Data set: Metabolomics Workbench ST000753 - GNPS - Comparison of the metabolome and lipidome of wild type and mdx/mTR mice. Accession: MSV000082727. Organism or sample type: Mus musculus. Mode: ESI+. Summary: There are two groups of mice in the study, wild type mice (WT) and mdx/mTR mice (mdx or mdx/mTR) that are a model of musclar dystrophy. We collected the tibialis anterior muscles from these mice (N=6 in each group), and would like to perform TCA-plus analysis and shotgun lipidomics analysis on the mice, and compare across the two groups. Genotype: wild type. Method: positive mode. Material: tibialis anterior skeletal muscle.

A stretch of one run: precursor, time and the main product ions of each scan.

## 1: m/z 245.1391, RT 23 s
m=80.9481 h=100; m=104.9917 h=91; m=162.9493 h=20; m=163.0311 h=17; m=181.1775 h=10; m=184.9817 h=13; m=186.9928 h=47; m=209.1618 h=8; m=213.0988 h=9; m=227.1854 h=24

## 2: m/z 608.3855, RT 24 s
m=316.9279 h=3; m=346.0863 h=4; m=444.1068 h=3; m=526.1284 h=4; m=548.0109 h=3; m=548.0972 h=6; m=548.1348 h=3; m=576.1786 h=3; m=591.3614 h=17; m=608.3780 h=100

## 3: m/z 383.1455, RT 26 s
m=120.9666 h=4; m=136.9398 h=38; m=202.9701 h=14; m=218.9424 h=32; m=284.9732 h=25; m=285.1036 h=3; m=300.9481 h=39; m=301.0788 h=2; m=301.1397 h=100; m=383.1459 h=84

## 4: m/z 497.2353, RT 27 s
m=136.9393 h=19; m=218.9424 h=24; m=234.9168 h=3; m=300.9454 h=3; m=316.9209 h=10; m=317.1187 h=4; m=398.9221 h=3; m=415.0372 h=2; m=437.1004 h=2; m=497.2351 h=100

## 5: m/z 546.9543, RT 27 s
m=136.9396 h=14; m=218.9431 h=14; m=268.9978 h=11; m=269.1129 h=11; m=284.9731 h=32; m=300.9454 h=34; m=464.9449 h=16; m=486.8025 h=10; m=487.0864 h=11; m=546.9546 h=100

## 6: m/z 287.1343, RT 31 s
m=59.0630 h=17; m=203.1361 h=14; m=212.0987 h=15; m=240.0900 h=19; m=252.2065 h=18; m=255.1122 h=100; m=269.1285 h=14; m=269.1405 h=15; m=269.2101 h=15; m=270.1774 h=16

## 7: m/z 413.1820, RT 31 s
m=59.0618 h=2; m=105.0697 h=3; m=133.0646 h=2; m=220.0607 h=1; m=301.1406 h=1; m=353.1888 h=3; m=395.2605 h=2; m=396.2494 h=4; m=396.3004 h=2; m=413.1826 h=100

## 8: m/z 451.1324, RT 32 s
m=331.1257 h=12; m=369.1956 h=5; m=377.0946 h=8; m=387.1934 h=12; m=390.9641 h=5; m=395.0988 h=7; m=433.1537 h=9; m=434.1590 h=33; m=434.2160 h=11; m=451.1291 h=100

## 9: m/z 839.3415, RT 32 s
m=425.1361 h=38; m=453.1667 h=100; m=839.3415 h=15

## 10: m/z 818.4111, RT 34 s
m=119.0854 h=9; m=135.0794 h=3; m=281.1379 h=6; m=387.1808 h=29; m=404.2074 h=20; m=415.2122 h=100; m=432.2389 h=57; m=818.4115 h=28

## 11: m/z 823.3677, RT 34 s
m=409.1623 h=25; m=437.1938 h=100; m=823.3688 h=32

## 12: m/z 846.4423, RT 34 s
m=119.0853 h=14; m=135.0801 h=5; m=281.1384 h=14; m=295.1174 h=4; m=397.2003 h=5; m=413.8959 h=2; m=415.2113 h=100; m=432.2379 h=61; m=846.4423 h=24
